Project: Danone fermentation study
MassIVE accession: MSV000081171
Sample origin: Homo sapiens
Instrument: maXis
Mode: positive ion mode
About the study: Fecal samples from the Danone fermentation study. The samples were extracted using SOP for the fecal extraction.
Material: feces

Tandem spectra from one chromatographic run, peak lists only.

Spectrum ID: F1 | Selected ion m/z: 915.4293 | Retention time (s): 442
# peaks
- 179.0674 (4)
- 229.9240 (3)
- 245.9369 (5)
- 247.9318 (11)
- 250.9129 (5)
- 259.0360 (5)
- 315.0964 (10)
- 319.9332 (4)
- 321.9301 (11)
- 339.9422 (5)
- 433.9445 (5)
- 453.9509 (5)
- 454.9364 (3)
- 471.1742 (4)
- 527.2382 (6)
- 565.9625 (11)
- 601.3121 (100)
- 602.3162 (23)
- 603.3187 (7)
- 675.9892 (4)
- 677.9735 (16)
- 789.9902 (25)

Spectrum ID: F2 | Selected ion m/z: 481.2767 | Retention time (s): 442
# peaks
- 89.0577 (6)
- 129.1318 (6)
- 136.1197 (7)
- 147.1032 (6)
- 174.1107 (7)
- 225.0399 (5)
- 255.2367 (9)
- 292.1953 (11)
- 341.1900 (7)
- 352.1611 (6)
- 377.3063 (7)
- 422.8840 (5)
- 423.2027 (5)
- 425.2198 (7)
- 426.2140 (6)
- 450.0536 (9)
- 466.3137 (6)
- 466.3791 (11)
- 479.2827 (26)
- 479.3402 (7)
- 479.3810 (8)
- 481.2814 (100)

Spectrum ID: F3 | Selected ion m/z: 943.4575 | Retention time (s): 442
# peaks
- 119.0461 (2)
- 177.0321 (2)
- 179.0646 (3)
- 191.0981 (2)
- 213.1070 (2)
- 253.1369 (2)
- 259.0347 (5)
- 315.0950 (13)
- 365.1213 (2)
- 369.1898 (2)
- 372.1261 (3)
- 481.2797 (5)
- 483.3820 (9)
- 499.2444 (3)
- 500.2548 (3)
- 527.2345 (4)
- 545.2589 (7)
- 601.3129 (100)
- 602.3168 (35)
- 603.2186 (3)
- 603.3185 (10)
- 941.5374 (3)

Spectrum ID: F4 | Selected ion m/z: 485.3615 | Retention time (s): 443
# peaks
- 81.0710 (9)
- 89.0617 (7)
- 101.0610 (8)
- 142.9546 (7)
- 151.0764 (8)
- 164.9084 (9)
- 167.0703 (9)
- 177.1276 (11)
- 195.0513 (8)
- 233.0743 (8)
- 279.1921 (9)
- 284.8831 (9)
- 328.1380 (11)
- 330.7233 (11)
- 338.1244 (12)
- 365.1303 (9)
- 441.3871 (11)
- 482.2703 (9)
- 482.3835 (8)
- 483.3231 (11)
- 483.3818 (62)
- 485.3578 (100)

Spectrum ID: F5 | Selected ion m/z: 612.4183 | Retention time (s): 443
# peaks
- 98.1044 (8)
- 175.1462 (7)
- 180.9854 (6)
- 186.1173 (7)
- 215.1478 (6)
- 252.2048 (9)
- 273.1133 (6)
- 284.8792 (6)
- 298.2554 (10)
- 302.2057 (7)
- 337.1137 (6)
- 338.1092 (6)
- 338.1787 (8)
- 348.0097 (12)
- 353.2883 (8)
- 358.3117 (7)
- 410.8597 (7)
- 412.3588 (8)
- 418.2972 (6)
- 609.0466 (7)
- 609.2999 (8)
- 612.4141 (100)

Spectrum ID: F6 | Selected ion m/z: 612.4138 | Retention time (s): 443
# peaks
- 87.0434 (5)
- 117.0909 (11)
- 133.0960 (4)
- 157.1069 (4)
- 175.1306 (4)
- 203.0536 (4)
- 209.0841 (5)
- 215.1420 (4)
- 235.1154 (4)
- 244.1650 (6)
- 285.2753 (4)
- 291.2174 (4)
- 296.1250 (4)
- 337.1109 (5)
- 373.2139 (4)
- 447.2817 (5)
- 594.2987 (4)
- 601.4324 (5)
- 605.0627 (4)
- 609.9139 (6)
- 610.4386 (7)
- 612.4149 (100)

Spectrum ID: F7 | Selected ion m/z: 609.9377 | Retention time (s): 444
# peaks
- 101.0598 (22)
- 117.0934 (100)
- 120.9646 (25)
- 175.1317 (30)
- 186.1119 (25)
- 215.0774 (25)
- 233.1726 (28)
- 244.1608 (25)
- 282.1865 (26)
- 295.1584 (28)
- 302.2056 (20)
- 323.1763 (22)
- 325.1960 (21)
- 337.0991 (25)
- 367.3538 (21)
- 371.2453 (26)
- 389.2516 (30)
- 411.3907 (25)
- 430.3071 (29)
- 577.9797 (31)
- 601.9106 (32)
- 609.9456 (21)

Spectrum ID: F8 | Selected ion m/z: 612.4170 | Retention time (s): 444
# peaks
- 101.0960 (3)
- 117.0903 (5)
- 143.0056 (3)
- 157.1038 (3)
- 175.1290 (3)
- 186.1237 (3)
- 215.1456 (7)
- 219.1752 (3)
- 233.1761 (6)
- 244.1637 (4)
- 317.1807 (3)
- 404.8514 (3)
- 429.1914 (3)
- 447.2966 (3)
- 497.3651 (3)
- 573.0434 (3)
- 601.4144 (3)
- 601.9351 (3)
- 609.3253 (3)
- 609.9072 (3)
- 610.4361 (5)
- 612.4138 (100)

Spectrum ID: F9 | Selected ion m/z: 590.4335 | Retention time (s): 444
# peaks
- 80.0662 (11)
- 108.0837 (11)
- 117.0901 (100)
- 121.1031 (10)
- 137.0925 (10)
- 146.1152 (18)
- 164.0687 (11)
- 173.0884 (15)
- 175.1304 (48)
- 233.1738 (61)
- 280.2061 (11)
- 291.1628 (12)
- 292.9475 (10)
- 310.3090 (21)
- 314.8531 (10)
- 411.3578 (11)
- 426.4042 (13)
- 429.3733 (13)
- 430.3876 (10)
- 586.8589 (10)
- 587.3934 (20)
- 588.3338 (13)

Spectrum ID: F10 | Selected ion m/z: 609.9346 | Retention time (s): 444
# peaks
- 115.0769 (55)
- 134.1165 (35)
- 142.9513 (27)
- 157.1160 (29)
- 162.9702 (31)
- 173.0769 (29)
- 175.1345 (100)
- 186.1213 (52)
- 232.1480 (31)
- 273.1824 (63)
- 293.2158 (29)
- 313.1693 (35)
- 337.1236 (31)
- 385.3436 (29)
- 429.3853 (39)
- 432.2399 (47)
- 445.2811 (39)
- 507.2748 (31)
- 587.3784 (34)
- 601.4330 (35)
- 601.9026 (62)
- 608.3678 (29)

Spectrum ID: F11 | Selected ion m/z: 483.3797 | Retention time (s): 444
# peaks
- 97.1016 (3)
- 109.0962 (4)
- 117.0890 (4)
- 138.1366 (4)
- 195.1273 (7)
- 240.0928 (5)
- 259.0641 (3)
- 263.7034 (4)
- 284.8893 (6)
- 303.1061 (4)
- 327.3134 (5)
- 353.2195 (4)
- 365.1347 (4)
- 393.2033 (3)
- 441.8139 (4)
- 465.3615 (3)
- 466.3226 (4)
- 480.2436 (7)
- 480.4327 (6)
- 481.2660 (7)
- 481.3565 (14)
- 483.3821 (100)

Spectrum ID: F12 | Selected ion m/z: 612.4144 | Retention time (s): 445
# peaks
- 101.0711 (3)
- 101.0964 (3)
- 117.0912 (8)
- 157.1018 (3)
- 157.1221 (4)
- 173.0816 (3)
- 215.1460 (6)
- 216.1490 (3)
- 244.1627 (4)
- 269.1266 (3)
- 273.1928 (3)
- 301.1647 (3)
- 302.1987 (3)
- 337.1070 (3)
- 436.2426 (3)
- 489.2397 (3)
- 583.8651 (3)
- 601.9266 (3)
- 609.9400 (8)
- 610.3784 (5)
- 610.4424 (5)
- 612.4137 (100)

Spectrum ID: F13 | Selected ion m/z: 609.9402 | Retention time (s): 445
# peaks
- 117.0912 (100)
- 173.0803 (13)
- 186.1227 (30)
- 205.1186 (13)
- 215.1455 (14)
- 229.0675 (19)
- 244.1662 (36)
- 264.1903 (13)
- 273.1875 (20)
- 282.2757 (14)
- 302.2213 (18)
- 349.2625 (16)
- 360.2170 (13)
- 407.2966 (16)
- 429.3657 (25)
- 592.3636 (20)
- 598.8780 (15)
- 601.8919 (14)
- 601.9251 (18)
- 607.4219 (15)
- 608.4003 (43)
- 609.9394 (38)

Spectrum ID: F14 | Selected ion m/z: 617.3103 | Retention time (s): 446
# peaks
- 115.0540 (4)
- 117.0913 (8)
- 177.0292 (7)
- 269.1365 (13)
- 273.0903 (5)
- 275.0302 (11)
- 277.1371 (4)
- 337.1064 (10)
- 338.1082 (6)
- 401.2870 (4)
- 473.8916 (4)
- 487.1660 (4)
- 543.2283 (8)
- 561.2231 (5)
- 613.9154 (16)
- 614.3433 (8)
- 614.4129 (11)
- 614.4899 (4)
- 615.0434 (4)
- 615.4012 (9)
- 615.5770 (11)
- 617.3038 (100)

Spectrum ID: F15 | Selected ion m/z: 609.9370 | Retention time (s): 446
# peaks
- 81.0303 (42)
- 95.0819 (31)
- 117.0941 (100)
- 155.0697 (49)
- 157.1233 (84)
- 164.9345 (46)
- 186.1253 (53)
- 201.1695 (33)
- 209.0692 (36)
- 215.1501 (35)
- 244.1696 (36)
- 273.1859 (31)
- 302.7122 (47)
- 313.1892 (34)
- 322.8156 (39)
- 389.2568 (52)
- 435.3112 (33)
- 545.3621 (33)
- 568.1120 (38)
- 601.4458 (38)
- 601.9288 (61)
- 608.3755 (46)

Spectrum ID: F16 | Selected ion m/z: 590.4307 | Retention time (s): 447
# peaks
- 87.0804 (10)
- 108.0853 (51)
- 115.0729 (13)
- 117.0909 (60)
- 137.0659 (10)
- 137.1127 (16)
- 175.1339 (100)
- 195.1348 (16)
- 204.1526 (24)
- 233.1775 (10)
- 234.1503 (10)
- 265.1184 (10)
- 283.1560 (11)
- 291.2090 (10)
- 320.9207 (10)
- 337.1102 (20)
- 391.2928 (10)
- 573.4687 (11)
- 580.8949 (12)
- 586.8544 (10)
- 587.5409 (11)
- 588.4156 (15)

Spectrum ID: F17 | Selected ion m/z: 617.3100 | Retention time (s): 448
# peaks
- 117.0899 (7)
- 159.0183 (9)
- 177.0328 (11)
- 200.7901 (6)
- 221.0290 (7)
- 274.9189 (8)
- 315.1042 (14)
- 317.1680 (7)
- 331.0829 (10)
- 333.1039 (10)
- 337.1202 (6)
- 338.2593 (11)
- 370.2752 (7)
- 401.2901 (10)
- 507.3784 (6)
- 515.2475 (7)
- 543.2236 (10)
- 562.2505 (11)
- 613.3903 (7)
- 613.9352 (8)
- 615.4080 (12)
- 617.3051 (100)

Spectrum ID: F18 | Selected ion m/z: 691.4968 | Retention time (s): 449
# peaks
- 81.0690 (4)
- 85.0986 (6)
- 92.8619 (8)
- 157.1000 (5)
- 165.1149 (5)
- 181.1230 (6)
- 214.1349 (5)
- 230.2197 (5)
- 263.1044 (5)
- 282.8793 (5)
- 293.2206 (6)
- 301.2217 (5)
- 337.1008 (7)
- 361.1975 (5)
- 372.1987 (4)
- 464.6923 (7)
- 545.3169 (4)
- 672.9476 (6)
- 688.4759 (6)
- 689.3481 (6)
- 689.4635 (6)
- 691.4990 (100)

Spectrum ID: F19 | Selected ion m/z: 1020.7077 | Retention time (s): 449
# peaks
- 87.0449 (58)
- 104.0677 (17)
- 138.0537 (17)
- 164.9304 (19)
- 203.1276 (19)
- 205.1047 (15)
- 306.8644 (17)
- 363.0295 (19)
- 365.1418 (22)
- 453.2080 (17)
- 551.3331 (21)
- 737.4114 (20)
- 812.7368 (19)
- 836.4436 (16)
- 954.9174 (18)
- 964.4695 (19)
- 979.6739 (25)
- 980.6582 (27)
- 1017.5911 (22)
- 1017.6481 (22)
- 1018.6603 (17)
- 1020.7078 (100)

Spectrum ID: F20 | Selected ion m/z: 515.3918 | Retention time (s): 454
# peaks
- 99.1044 (2)
- 167.0636 (2)
- 205.7625 (2)
- 217.9662 (2)
- 231.1275 (2)
- 273.2645 (2)
- 275.2548 (1)
- 313.2613 (2)
- 315.7123 (3)
- 350.3465 (2)
- 351.1898 (1)
- 378.3428 (1)
- 400.2870 (2)
- 445.3073 (2)
- 452.3488 (3)
- 483.3528 (2)
- 496.3428 (1)
- 512.2413 (2)
- 512.4386 (2)
- 513.2922 (2)
- 513.3373 (8)
- 515.3928 (100)

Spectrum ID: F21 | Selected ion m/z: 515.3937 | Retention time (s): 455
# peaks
- 81.0703 (3)
- 87.0430 (4)
- 141.0679 (3)
- 142.0263 (5)
- 157.1089 (3)
- 193.0902 (3)
- 211.0584 (3)
- 225.1606 (3)
- 232.1249 (4)
- 243.1043 (3)
- 280.9097 (3)
- 333.0760 (3)
- 367.1040 (4)
- 405.3414 (3)
- 470.1710 (4)
- 476.9900 (3)
- 500.3840 (5)
- 502.2128 (3)
- 505.2958 (3)
- 512.7723 (3)
- 513.3632 (9)
- 515.3931 (100)

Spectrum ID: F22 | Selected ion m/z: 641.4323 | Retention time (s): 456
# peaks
- 117.0885 (10)
- 131.0776 (4)
- 139.0497 (3)
- 175.1330 (6)
- 194.1174 (3)
- 244.1754 (3)
- 273.1906 (4)
- 283.1822 (3)
- 302.2143 (5)
- 302.7000 (3)
- 325.1940 (12)
- 337.3495 (4)
- 365.1386 (4)
- 372.2461 (3)
- 421.3711 (3)
- 441.9924 (3)
- 449.2037 (3)
- 483.2923 (3)
- 621.4225 (7)
- 630.4523 (4)
- 639.4706 (13)
- 641.4376 (100)

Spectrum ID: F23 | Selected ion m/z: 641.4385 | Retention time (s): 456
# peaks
- 117.0905 (8)
- 133.0831 (2)
- 142.9508 (2)
- 177.8050 (2)
- 186.1243 (4)
- 215.1426 (5)
- 244.1655 (4)
- 283.2642 (2)
- 291.1292 (2)
- 292.2267 (2)
- 325.1983 (3)
- 326.1969 (2)
- 337.0993 (5)
- 360.2563 (3)
- 365.1274 (2)
- 389.2750 (2)
- 593.1270 (2)
- 631.4398 (2)
- 638.9614 (7)
- 639.4637 (8)
- 639.6064 (4)
- 641.4361 (100)

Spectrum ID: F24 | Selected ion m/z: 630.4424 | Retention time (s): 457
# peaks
- 81.0303 (19)
- 99.0799 (33)
- 110.1071 (8)
- 117.0912 (100)
- 118.0820 (8)
- 119.1051 (8)
- 175.1331 (25)
- 215.1389 (14)
- 233.1755 (33)
- 244.1629 (28)
- 302.2168 (11)
- 313.1976 (11)
- 325.2038 (13)
- 474.3020 (10)
- 484.2626 (12)
- 487.3214 (12)
- 617.4518 (10)
- 621.3993 (16)
- 624.7362 (9)
- 627.3427 (9)
- 627.4552 (8)
- 630.4409 (9)

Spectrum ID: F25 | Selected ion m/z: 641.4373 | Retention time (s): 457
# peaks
- 81.0302 (4)
- 117.0896 (8)
- 157.1023 (6)
- 175.1349 (6)
- 176.1408 (3)
- 186.1280 (5)
- 233.1741 (5)
- 244.1646 (4)
- 250.1942 (2)
- 273.1895 (4)
- 302.2132 (3)
- 325.1980 (7)
- 337.1117 (9)
- 366.1394 (2)
- 388.2523 (2)
- 389.7744 (3)
- 630.4333 (4)
- 630.9413 (4)
- 638.4089 (2)
- 638.9506 (13)
- 639.4578 (7)
- 641.4387 (100)

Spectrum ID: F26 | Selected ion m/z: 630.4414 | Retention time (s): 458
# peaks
- 81.0310 (43)
- 101.0961 (16)
- 117.0931 (38)
- 118.0945 (22)
- 126.0946 (14)
- 157.1034 (16)
- 175.0817 (14)
- 175.1302 (38)
- 186.1242 (100)
- 215.1423 (55)
- 216.1515 (17)
- 233.1733 (46)
- 244.1654 (23)
- 273.1919 (31)
- 331.2068 (20)
- 337.2150 (16)
- 371.2350 (18)
- 429.2869 (14)
- 447.2945 (19)
- 619.3983 (15)
- 621.4119 (20)
- 628.5193 (13)

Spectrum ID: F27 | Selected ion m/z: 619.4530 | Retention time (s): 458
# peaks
- 99.0806 (27)
- 108.0850 (22)
- 117.0911 (100)
- 118.0910 (16)
- 135.0976 (13)
- 138.1107 (13)
- 164.9375 (12)
- 175.1345 (84)
- 204.1537 (34)
- 233.1774 (59)
- 251.1862 (12)
- 252.1856 (11)
- 262.1879 (15)
- 378.3936 (11)
- 401.2875 (17)
- 402.2925 (15)
- 599.4205 (15)
- 599.4573 (14)
- 616.3707 (14)
- 616.4186 (16)
- 616.5854 (13)
- 617.4393 (17)

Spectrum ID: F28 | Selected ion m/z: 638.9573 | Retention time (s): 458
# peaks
- 117.0923 (77)
- 123.0801 (38)
- 135.1006 (85)
- 159.1057 (36)
- 175.1333 (98)
- 186.1296 (43)
- 215.1401 (79)
- 233.1723 (49)
- 267.1612 (41)
- 273.1875 (100)
- 325.2033 (89)
- 337.1401 (39)
- 338.8004 (38)
- 361.2410 (38)
- 421.2616 (38)
- 496.8103 (38)
- 505.3298 (38)
- 563.3912 (45)
- 630.9343 (60)
- 635.4963 (64)
- 637.3778 (46)
- 638.9572 (61)

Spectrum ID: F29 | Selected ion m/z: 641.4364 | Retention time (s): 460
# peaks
- 117.0903 (10)
- 124.9999 (3)
- 175.1366 (6)
- 186.1318 (4)
- 215.1356 (3)
- 244.1659 (4)
- 264.2797 (4)
- 273.1947 (8)
- 283.2685 (3)
- 310.2149 (3)
- 313.2031 (4)
- 325.1959 (7)
- 327.2131 (3)
- 337.1071 (8)
- 389.2680 (4)
- 505.3302 (6)
- 599.4203 (4)
- 621.4171 (3)
- 638.3843 (6)
- 638.8751 (4)
- 639.3995 (4)
- 641.4360 (100)

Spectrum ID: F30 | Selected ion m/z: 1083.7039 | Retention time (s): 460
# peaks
- 87.0446 (18)
- 129.0689 (7)
- 175.1185 (8)
- 177.1338 (5)
- 215.0128 (6)
- 256.1231 (6)
- 302.8314 (6)
- 388.7625 (6)
- 503.2357 (6)
- 523.3335 (6)
- 543.4052 (5)
- 561.0495 (6)
- 589.4431 (7)
- 597.3388 (6)
- 990.7506 (7)
- 997.6777 (7)
- 1037.7047 (10)
- 1061.7253 (5)
- 1079.8021 (10)
- 1080.6851 (6)
- 1080.7504 (10)
- 1083.7042 (100)

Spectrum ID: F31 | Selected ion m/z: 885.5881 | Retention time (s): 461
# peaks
- 87.0439 (42)
- 173.1342 (42)
- 175.1335 (47)
- 183.1171 (42)
- 205.0398 (38)
- 252.0722 (38)
- 344.1687 (44)
- 355.2115 (47)
- 365.1284 (53)
- 455.1690 (81)
- 456.2299 (40)
- 533.3608 (90)
- 537.3193 (41)
- 541.3474 (41)
- 573.3093 (38)
- 579.3947 (56)
- 695.3979 (38)
- 750.0850 (54)
- 750.5445 (45)
- 843.9763 (100)
- 881.6016 (37)
- 882.6091 (77)

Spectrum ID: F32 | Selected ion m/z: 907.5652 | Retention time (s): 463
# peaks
- 101.0730 (51)
- 155.0829 (49)
- 175.1297 (98)
- 243.1136 (55)
- 247.0226 (43)
- 295.0977 (43)
- 334.1578 (47)
- 343.2603 (51)
- 371.2629 (43)
- 372.7475 (45)
- 415.1903 (59)
- 425.2205 (55)
- 483.3803 (85)
- 503.2261 (51)
- 613.3680 (64)
- 614.9480 (49)
- 685.4328 (59)
- 811.5956 (47)
- 843.5046 (49)
- 872.9713 (49)
- 902.7454 (47)
- 904.6411 (100)

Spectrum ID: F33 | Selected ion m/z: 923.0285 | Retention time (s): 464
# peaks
- 175.9907 (7)
- 227.9264 (6)
- 229.9226 (13)
- 245.9385 (8)
- 247.9332 (20)
- 250.9125 (11)
- 319.9324 (13)
- 321.9291 (21)
- 341.9350 (13)
- 431.9432 (6)
- 433.9418 (10)
- 451.9519 (6)
- 453.9496 (24)
- 454.9453 (7)
- 545.9548 (11)
- 565.9612 (38)
- 566.9591 (7)
- 657.9703 (10)
- 677.9753 (74)
- 678.9686 (14)
- 789.9906 (100)
- 791.0014 (13)

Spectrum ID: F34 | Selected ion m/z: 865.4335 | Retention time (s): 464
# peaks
- 179.1092 (7)
- 191.0728 (7)
- 203.1807 (6)
- 218.1599 (7)
- 233.1674 (6)
- 259.1711 (7)
- 317.1896 (6)
- 337.1007 (13)
- 385.8362 (7)
- 425.2060 (7)
- 456.2499 (6)
- 504.7601 (6)
- 506.8986 (6)
- 551.2240 (6)
- 551.3170 (58)
- 552.3185 (26)
- 589.4666 (6)
- 591.2903 (6)
- 861.5691 (13)
- 862.5681 (7)
- 863.5253 (100)
- 863.6169 (6)

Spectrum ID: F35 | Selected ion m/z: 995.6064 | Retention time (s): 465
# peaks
- 85.0998 (6)
- 89.0589 (7)
- 282.1623 (6)
- 296.8448 (8)
- 302.1888 (7)
- 311.1371 (13)
- 337.0507 (9)
- 354.1656 (6)
- 391.8452 (7)
- 479.2309 (6)
- 507.2680 (7)
- 534.3555 (6)
- 549.3728 (7)
- 698.9186 (7)
- 715.4597 (7)
- 819.3457 (6)
- 841.5138 (6)
- 881.5513 (6)
- 937.5994 (6)
- 948.2563 (7)
- 992.7579 (7)
- 995.6074 (100)

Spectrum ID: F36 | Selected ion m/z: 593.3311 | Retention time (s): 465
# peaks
- 101.0962 (9)
- 113.0522 (8)
- 116.0770 (8)
- 185.1186 (12)
- 213.1225 (10)
- 253.2028 (13)
- 264.8571 (10)
- 269.1293 (9)
- 277.1742 (9)
- 311.3237 (11)
- 327.3393 (12)
- 337.0990 (21)
- 348.1517 (9)
- 364.1809 (10)
- 409.1140 (12)
- 426.8289 (9)
- 481.2065 (21)
- 537.2763 (25)
- 590.4120 (9)
- 591.3300 (17)
- 591.4241 (18)
- 593.3323 (100)

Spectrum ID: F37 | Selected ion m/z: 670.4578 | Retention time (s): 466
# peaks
- 101.0702 (6)
- 117.0946 (10)
- 142.9491 (5)
- 157.1255 (5)
- 171.0118 (5)
- 175.1410 (6)
- 270.1457 (5)
- 311.2948 (6)
- 326.2033 (5)
- 337.0991 (5)
- 487.3267 (5)
- 493.2367 (5)
- 511.8029 (5)
- 582.3749 (5)
- 664.4450 (6)
- 667.4369 (5)
- 667.4989 (8)
- 667.9766 (8)
- 668.3968 (5)
- 668.4913 (5)
- 668.5331 (5)
- 670.4549 (100)

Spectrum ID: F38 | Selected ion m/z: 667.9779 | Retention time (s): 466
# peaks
- 117.0892 (74)
- 164.9276 (39)
- 175.1340 (30)
- 215.1511 (37)
- 233.1772 (31)
- 244.1708 (19)
- 254.8951 (21)
- 273.1716 (30)
- 325.1981 (28)
- 357.2655 (23)
- 365.1346 (78)
- 385.1223 (24)
- 402.2992 (20)
- 437.1868 (19)
- 495.3614 (21)
- 603.3930 (21)
- 657.5087 (22)
- 659.4670 (19)
- 665.3676 (23)
- 665.4385 (100)
- 666.4543 (63)
- 667.9848 (32)

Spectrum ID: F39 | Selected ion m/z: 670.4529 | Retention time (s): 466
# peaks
- 117.0891 (11)
- 175.1265 (6)
- 202.8529 (3)
- 233.1735 (4)
- 267.1662 (2)
- 288.8663 (2)
- 291.2290 (2)
- 300.8410 (2)
- 325.1614 (2)
- 331.2460 (3)
- 352.9736 (3)
- 365.1351 (3)
- 389.2726 (3)
- 564.2350 (3)
- 582.3079 (3)
- 652.3837 (3)
- 660.4709 (2)
- 667.4327 (3)
- 667.5114 (4)
- 667.9730 (7)
- 668.4917 (4)
- 670.4576 (100)

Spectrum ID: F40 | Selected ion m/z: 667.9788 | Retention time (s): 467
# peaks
- 96.0912 (26)
- 101.0966 (23)
- 163.0698 (22)
- 175.1328 (42)
- 186.1241 (38)
- 189.1109 (22)
- 273.1853 (48)
- 311.3022 (40)
- 325.1996 (31)
- 337.1122 (31)
- 357.2767 (23)
- 359.8340 (21)
- 431.3341 (22)
- 498.8249 (21)
- 545.3719 (25)
- 619.4550 (24)
- 659.4589 (28)
- 661.4601 (22)
- 665.4388 (100)
- 665.5154 (31)
- 666.4272 (42)
- 667.9786 (48)

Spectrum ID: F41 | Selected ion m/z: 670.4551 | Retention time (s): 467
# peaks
- 99.0788 (3)
- 101.0970 (3)
- 117.0926 (9)
- 118.0919 (2)
- 175.1311 (5)
- 177.0900 (2)
- 215.1414 (5)
- 274.1864 (3)
- 283.2643 (2)
- 309.0938 (3)
- 327.1826 (3)
- 337.1071 (3)
- 360.2109 (2)
- 365.1404 (4)
- 450.7430 (2)
- 659.4699 (2)
- 667.5151 (5)
- 667.8826 (2)
- 667.9799 (8)
- 668.3841 (3)
- 668.4760 (6)
- 670.4558 (100)

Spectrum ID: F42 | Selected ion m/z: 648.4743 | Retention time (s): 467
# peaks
- 99.0796 (2)
- 101.0943 (2)
- 115.0753 (4)
- 117.0902 (19)
- 120.0642 (2)
- 135.1025 (3)
- 137.1074 (5)
- 159.1314 (3)
- 171.1183 (2)
- 175.1346 (15)
- 233.1698 (7)
- 291.2146 (8)
- 309.2271 (3)
- 335.1361 (2)
- 337.1057 (100)
- 338.1092 (12)
- 349.0780 (2)
- 365.1290 (3)
- 403.2493 (2)
- 407.2866 (3)
- 455.1930 (2)
- 635.3929 (3)

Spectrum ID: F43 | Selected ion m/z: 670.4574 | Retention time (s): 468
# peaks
- 99.0795 (2)
- 116.0829 (2)
- 117.0722 (2)
- 117.0918 (8)
- 186.1235 (3)
- 233.1722 (2)
- 244.1691 (6)
- 302.2107 (5)
- 311.2852 (2)
- 325.1981 (4)
- 365.1350 (3)
- 389.2163 (2)
- 447.2956 (3)
- 505.3384 (2)
- 545.3599 (2)
- 561.3451 (3)
- 659.4619 (4)
- 667.3929 (3)
- 667.5116 (6)
- 667.9789 (7)
- 668.4714 (3)
- 670.4569 (100)

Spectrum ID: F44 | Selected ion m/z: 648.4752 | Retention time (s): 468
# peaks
- 117.0901 (22)
- 118.0926 (3)
- 137.1095 (4)
- 140.0723 (2)
- 166.1292 (2)
- 175.1305 (16)
- 176.1440 (4)
- 180.0683 (3)
- 204.1551 (3)
- 207.1448 (2)
- 231.1486 (3)
- 233.1751 (9)
- 291.2285 (3)
- 308.1844 (3)
- 337.0482 (2)
- 337.1053 (100)
- 338.1062 (9)
- 350.2012 (2)
- 407.3039 (3)
- 465.3354 (2)
- 645.3847 (3)
- 645.4828 (2)

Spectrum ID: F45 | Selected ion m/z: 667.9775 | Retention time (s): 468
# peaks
- 87.0436 (26)
- 101.1206 (23)
- 117.0884 (83)
- 175.1307 (40)
- 186.1272 (56)
- 206.1450 (21)
- 215.1470 (63)
- 233.1701 (30)
- 244.1629 (21)
- 273.1873 (50)
- 311.3037 (44)
- 331.2310 (23)
- 340.2385 (52)
- 357.2731 (25)
- 365.1389 (24)
- 387.2516 (27)
- 401.2855 (21)
- 429.2774 (33)
- 659.4645 (31)
- 665.4253 (58)
- 666.4527 (31)
- 667.9718 (100)

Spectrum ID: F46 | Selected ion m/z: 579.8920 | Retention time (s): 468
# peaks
- 81.0325 (30)
- 87.0457 (100)
- 99.0606 (16)
- 117.0967 (19)
- 131.0859 (15)
- 167.1331 (18)
- 200.1201 (16)
- 205.1378 (16)
- 223.1750 (18)
- 239.0687 (14)
- 337.0982 (34)
- 339.2166 (20)
- 397.3456 (13)
- 417.2556 (17)
- 437.2311 (15)
- 467.8362 (13)
- 486.2315 (14)
- 559.8612 (13)
- 576.3760 (15)
- 577.3873 (15)
- 577.8294 (20)
- 579.8959 (30)

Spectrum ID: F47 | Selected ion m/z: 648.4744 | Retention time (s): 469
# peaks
- 83.0841 (2)
- 99.0795 (5)
- 102.1002 (2)
- 115.0743 (6)
- 117.0908 (31)
- 118.0958 (2)
- 146.1133 (7)
- 165.0168 (2)
- 166.1293 (10)
- 175.1324 (30)
- 204.1579 (11)
- 233.1780 (7)
- 262.1987 (4)
- 263.2165 (2)
- 291.2202 (5)
- 337.1050 (100)
- 338.1087 (17)
- 349.2621 (2)
- 350.2613 (3)
- 365.1367 (2)
- 408.3102 (2)
- 641.9221 (2)

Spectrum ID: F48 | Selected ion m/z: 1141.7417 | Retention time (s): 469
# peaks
- 87.0460 (3)
- 145.0889 (3)
- 203.1290 (4)
- 215.9390 (3)
- 263.1992 (3)
- 307.1994 (3)
- 375.3043 (4)
- 437.1936 (3)
- 567.3674 (4)
- 573.3547 (4)
- 691.3379 (4)
- 780.1721 (3)
- 860.4230 (3)
- 878.0795 (3)
- 1025.6637 (3)
- 1039.5413 (3)
- 1095.7477 (4)
- 1096.7518 (3)
- 1137.7120 (3)
- 1137.7878 (11)
- 1138.8035 (11)
- 1141.7495 (100)

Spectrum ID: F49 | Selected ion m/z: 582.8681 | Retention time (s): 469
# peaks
- 87.0467 (15)
- 117.0950 (8)
- 200.1226 (13)
- 203.1294 (12)
- 233.1713 (11)
- 242.2794 (16)
- 262.1759 (9)
- 284.1627 (8)
- 314.2800 (8)
- 318.1339 (7)
- 323.0945 (7)
- 337.0988 (13)
- 351.3188 (7)
- 393.1265 (9)
- 441.3238 (9)
- 463.0188 (8)
- 531.3348 (7)
- 579.8849 (17)
- 580.4006 (23)
- 580.8924 (16)
- 581.3154 (9)
- 582.8723 (100)

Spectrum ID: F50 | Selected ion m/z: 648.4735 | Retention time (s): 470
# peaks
- 87.0432 (5)
- 99.0790 (4)
- 101.0963 (6)
- 102.1010 (4)
- 108.0861 (3)
- 115.0777 (4)
- 117.0921 (39)
- 133.0852 (3)
- 146.1066 (4)
- 157.1254 (7)
- 167.1422 (3)
- 175.1329 (20)
- 191.1254 (4)
- 195.1509 (4)
- 204.1598 (10)
- 233.1764 (26)
- 291.2194 (5)
- 337.1045 (100)
- 338.1114 (18)
- 349.2562 (4)
- 365.1347 (3)
- 646.4687 (5)

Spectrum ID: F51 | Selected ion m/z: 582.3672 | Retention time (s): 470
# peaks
- 87.0434 (40)
- 117.0888 (7)
- 177.1207 (9)
- 229.1436 (7)
- 235.1576 (10)
- 242.2808 (12)
- 271.1688 (8)
- 279.1735 (7)
- 303.1181 (6)
- 305.2237 (7)
- 335.8285 (11)
- 337.1007 (10)
- 397.1028 (9)
- 429.2894 (7)
- 514.3762 (10)
- 525.2883 (9)
- 547.2492 (10)
- 559.3726 (8)
- 577.3969 (10)
- 579.8949 (10)
- 580.4025 (11)
- 582.3670 (100)

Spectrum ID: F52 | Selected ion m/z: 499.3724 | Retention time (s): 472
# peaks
- 88.0471 (65)
- 108.0514 (97)
- 133.0865 (81)
- 184.0308 (70)
- 193.1661 (65)
- 195.0826 (70)
- 212.0794 (92)
- 225.1096 (68)
- 227.7493 (62)
- 257.0298 (73)
- 279.2351 (81)
- 324.7631 (65)
- 327.2877 (87)
- 365.1451 (76)
- 384.0639 (76)
- 437.7393 (100)
- 461.4434 (70)
- 466.4052 (76)
- 496.5646 (87)
- 497.2893 (68)
- 497.3339 (81)
- 497.3614 (70)

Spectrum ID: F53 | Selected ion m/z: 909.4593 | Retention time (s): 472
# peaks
- 116.0662 (5)
- 124.9972 (4)
- 147.1162 (4)
- 184.0345 (4)
- 184.0739 (5)
- 213.0529 (4)
- 241.0515 (5)
- 539.2811 (6)
- 593.3158 (8)
- 595.3464 (91)
- 596.3438 (25)
- 597.3573 (6)
- 669.4462 (5)
- 706.2952 (5)
- 813.8431 (6)
- 863.5810 (5)
- 865.5666 (7)
- 889.4487 (5)
- 905.5566 (8)
- 905.5938 (7)
- 906.3195 (5)
- 907.5521 (100)

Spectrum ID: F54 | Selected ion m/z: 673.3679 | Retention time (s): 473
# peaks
- 180.9370 (4)
- 235.1646 (4)
- 338.1024 (4)
- 339.1917 (6)
- 365.1350 (7)
- 399.3094 (4)
- 407.2028 (18)
- 543.2389 (4)
- 575.4155 (6)
- 603.3228 (4)
- 618.3140 (5)
- 669.4790 (9)
- 669.9443 (20)
- 670.4620 (100)
- 670.5341 (6)
- 670.6492 (5)
- 670.7304 (6)
- 670.8755 (4)
- 670.9597 (85)
- 671.3974 (8)
- 671.4575 (56)
- 673.3643 (65)

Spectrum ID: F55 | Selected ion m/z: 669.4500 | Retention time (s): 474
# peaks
- 99.0859 (14)
- 113.0635 (12)
- 157.1099 (11)
- 184.9034 (11)
- 206.1341 (13)
- 226.0354 (14)
- 233.1781 (11)
- 244.1738 (13)
- 264.1736 (12)
- 273.1788 (16)
- 313.2011 (16)
- 365.1537 (30)
- 387.2401 (14)
- 407.2097 (21)
- 617.3120 (15)
- 659.4641 (13)
- 659.9702 (22)
- 665.4445 (12)
- 666.4556 (20)
- 667.3992 (18)
- 667.5046 (35)
- 669.4493 (100)

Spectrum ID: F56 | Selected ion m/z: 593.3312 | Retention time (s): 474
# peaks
- 80.9481 (7)
- 101.0681 (7)
- 139.1109 (10)
- 157.1260 (7)
- 198.1242 (10)
- 211.1098 (8)
- 217.1760 (11)
- 257.0316 (19)
- 263.2467 (9)
- 289.9608 (10)
- 309.3111 (9)
- 310.3111 (32)
- 311.3204 (9)
- 327.3331 (11)
- 470.3323 (7)
- 476.3011 (7)
- 493.2390 (9)
- 526.4027 (7)
- 537.2541 (10)
- 591.3942 (33)
- 591.4532 (9)
- 593.3286 (100)

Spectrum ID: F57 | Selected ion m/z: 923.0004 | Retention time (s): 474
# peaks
- 245.9374 (4)
- 246.9243 (4)
- 247.9325 (14)
- 250.9094 (7)
- 319.9342 (7)
- 321.9315 (16)
- 339.9404 (4)
- 341.9352 (4)
- 433.9445 (5)
- 451.9515 (4)
- 453.9498 (10)
- 454.9341 (4)
- 543.9582 (5)
- 563.9639 (4)
- 565.9630 (17)
- 657.9709 (5)
- 675.9739 (6)
- 677.9786 (37)
- 678.9803 (5)
- 789.9914 (55)
- 790.9938 (9)
- 923.0129 (100)

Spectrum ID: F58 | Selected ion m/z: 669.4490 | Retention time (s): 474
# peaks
- 115.0700 (15)
- 117.0905 (28)
- 147.1215 (13)
- 157.1137 (22)
- 175.1340 (19)
- 207.1437 (19)
- 215.1428 (13)
- 245.1335 (18)
- 301.2157 (15)
- 313.2171 (14)
- 365.1331 (22)
- 401.2126 (14)
- 407.2028 (26)
- 445.2715 (17)
- 449.2633 (14)
- 503.3177 (14)
- 552.4360 (15)
- 561.2489 (14)
- 616.7031 (14)
- 666.4420 (26)
- 667.4781 (32)
- 669.4528 (100)

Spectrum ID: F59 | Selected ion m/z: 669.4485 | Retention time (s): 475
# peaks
- 81.0311 (6)
- 87.0422 (11)
- 156.1002 (8)
- 157.1178 (8)
- 178.1220 (6)
- 183.2110 (6)
- 243.1606 (7)
- 255.1560 (6)
- 291.2153 (8)
- 325.1989 (8)
- 358.2616 (6)
- 365.1370 (18)
- 387.2261 (9)
- 407.1894 (8)
- 444.7984 (7)
- 445.2813 (8)
- 499.2675 (6)
- 505.3204 (7)
- 666.4427 (16)
- 667.4272 (6)
- 667.4709 (7)
- 669.4457 (100)

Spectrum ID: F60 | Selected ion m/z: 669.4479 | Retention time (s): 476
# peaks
- 99.0107 (12)
- 115.0759 (9)
- 117.0912 (9)
- 243.1477 (13)
- 282.2829 (11)
- 305.7016 (10)
- 313.0548 (9)
- 313.2260 (10)
- 328.7530 (11)
- 337.1081 (9)
- 353.2861 (10)
- 365.1285 (17)
- 415.2517 (13)
- 445.2806 (10)
- 457.2694 (9)
- 646.8904 (9)
- 666.4435 (16)
- 666.5206 (11)
- 666.9630 (15)
- 667.0857 (13)
- 667.4432 (11)
- 669.4474 (100)

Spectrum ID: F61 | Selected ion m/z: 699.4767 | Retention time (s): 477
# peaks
- 117.0902 (20)
- 118.0948 (6)
- 157.9994 (8)
- 175.1320 (8)
- 204.0869 (5)
- 233.1778 (8)
- 234.1781 (7)
- 237.1857 (5)
- 273.2056 (7)
- 313.1952 (6)
- 337.1065 (5)
- 338.0976 (6)
- 367.2562 (6)
- 401.2282 (5)
- 504.3166 (6)
- 538.7432 (5)
- 540.4455 (9)
- 679.4656 (5)
- 697.0062 (11)
- 697.4995 (6)
- 697.5872 (7)
- 699.4789 (100)

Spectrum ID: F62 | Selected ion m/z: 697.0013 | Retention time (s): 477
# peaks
- 138.0544 (22)
- 175.1313 (50)
- 185.1112 (21)
- 204.0899 (19)
- 214.1326 (24)
- 215.1472 (34)
- 233.1764 (22)
- 264.2668 (38)
- 273.1820 (31)
- 291.2141 (25)
- 302.2256 (25)
- 311.2901 (26)
- 360.2385 (20)
- 360.7259 (22)
- 389.7761 (24)
- 401.1780 (19)
- 429.2943 (22)
- 579.5131 (22)
- 597.3285 (21)
- 603.4041 (25)
- 693.4362 (22)
- 697.0036 (100)

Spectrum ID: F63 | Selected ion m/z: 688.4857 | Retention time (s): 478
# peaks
- 100.0819 (9)
- 115.0754 (16)
- 117.0912 (100)
- 133.0852 (12)
- 175.1333 (24)
- 185.8422 (10)
- 186.1247 (65)
- 213.1900 (9)
- 215.1496 (23)
- 219.1212 (10)
- 231.1563 (9)
- 233.0290 (9)
- 233.1730 (28)
- 244.1654 (21)
- 273.1310 (10)
- 273.1874 (22)
- 359.3508 (11)
- 480.2706 (9)
- 608.8825 (11)
- 655.3697 (10)
- 686.5045 (20)
- 688.4946 (15)
